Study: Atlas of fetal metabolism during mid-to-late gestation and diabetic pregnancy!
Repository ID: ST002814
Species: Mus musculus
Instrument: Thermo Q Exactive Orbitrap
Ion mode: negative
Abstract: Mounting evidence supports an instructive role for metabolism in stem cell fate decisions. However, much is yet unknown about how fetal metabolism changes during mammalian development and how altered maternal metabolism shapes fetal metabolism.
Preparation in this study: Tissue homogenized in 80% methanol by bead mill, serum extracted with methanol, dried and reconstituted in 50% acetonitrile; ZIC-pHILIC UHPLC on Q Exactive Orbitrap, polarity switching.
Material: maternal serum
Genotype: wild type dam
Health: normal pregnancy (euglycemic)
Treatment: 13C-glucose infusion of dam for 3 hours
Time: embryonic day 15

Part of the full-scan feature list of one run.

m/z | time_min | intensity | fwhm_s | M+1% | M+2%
409.0935 | 12.46 | 1.9e4 | 27 | - | -
641.2844 | 12.46 | 1.9e4 | 17 | - | -
372.0680 | 12.46 | 1.8e4 | 30 | - | -
561.2224 | 12.46 | 1.6e4 | 13 | - | -
176.1133 | 12.46 | 1.6e4 | 20 | - | -
313.0983 | 12.46 | 1.3e4 | 17 | - | -
417.0283 | 12.46 | 1.3e4 | 44 | - | -
529.1647 | 12.46 | 1.2e4 | 13 | - | -
235.0777 | 12.51 | 1.3e5 | 47 | 9 | -
173.1269 | 12.51 | 8.9e4 | 23 | - | -
467.1738 | 12.51 | 4.7e4 | 23 | - | -
362.1466 | 12.51 | 4.0e4 | 40 | - | -
377.0358 | 12.51 | 2.7e4 | 40 | - | -
295.0415 | 12.51 | 2.2e4 | 33 | - | -
407.1517 | 12.51 | 2.0e4 | 17 | - | -
485.0240 | 12.51 | 1.9e4 | 33 | - | -
309.0358 | 12.51 | 1.5e4 | 27 | - | -
580.2835 | 12.51 | 1.4e4 | 17 | - | -
354.0576 | 12.51 | 1.4e4 | 23 | - | -
450.0449 | 12.51 | 1.4e4 | 30 | - | -
435.1677 | 12.51 | 1.3e4 | 17 | - | -
182.9549 | 12.57 | 1.0e5 | 121 | - | -
279.0676 | 12.57 | 8.5e4 | 51 | - | -
301.0496 | 12.57 | 6.1e4 | 61 | - | -
173.0445 | 12.57 | 3.3e4 | 37 | - | -
455.0128 | 12.57 | 3.3e4 | 44 | - | -
476.9945 | 12.57 | 1.8e4 | 50 | - | -
317.0233 | 12.57 | 1.4e4 | 60 | - | -
407.0472 | 12.62 | 1.4e4 | 40 | - | -
380.9042 | 12.68 | 2.7e4 | 130 | - | -
258.9200 | 12.73 | 1.4e5 | 196 | - | -
184.9519 | 12.73 | 2.9e4 | 102 | - | -
138.9860 | 12.79 | 4.5e4 | 154 | - | -
317.8726 | 12.79 | 2.9e4 | 24 | - | -
182.9298 | 12.85 | 5.6e4 | 20 | - | -
383.2123 | 12.85 | 4.6e4 | 24 | - | -
361.2304 | 12.85 | 3.5e4 | 24 | - | -
307.0782 | 12.85 | 3.0e4 | 30 | - | -
199.9525 | 12.85 | 2.5e4 | 165 | - | -
440.8702 | 12.85 | 1.6e4 | 119 | - | -
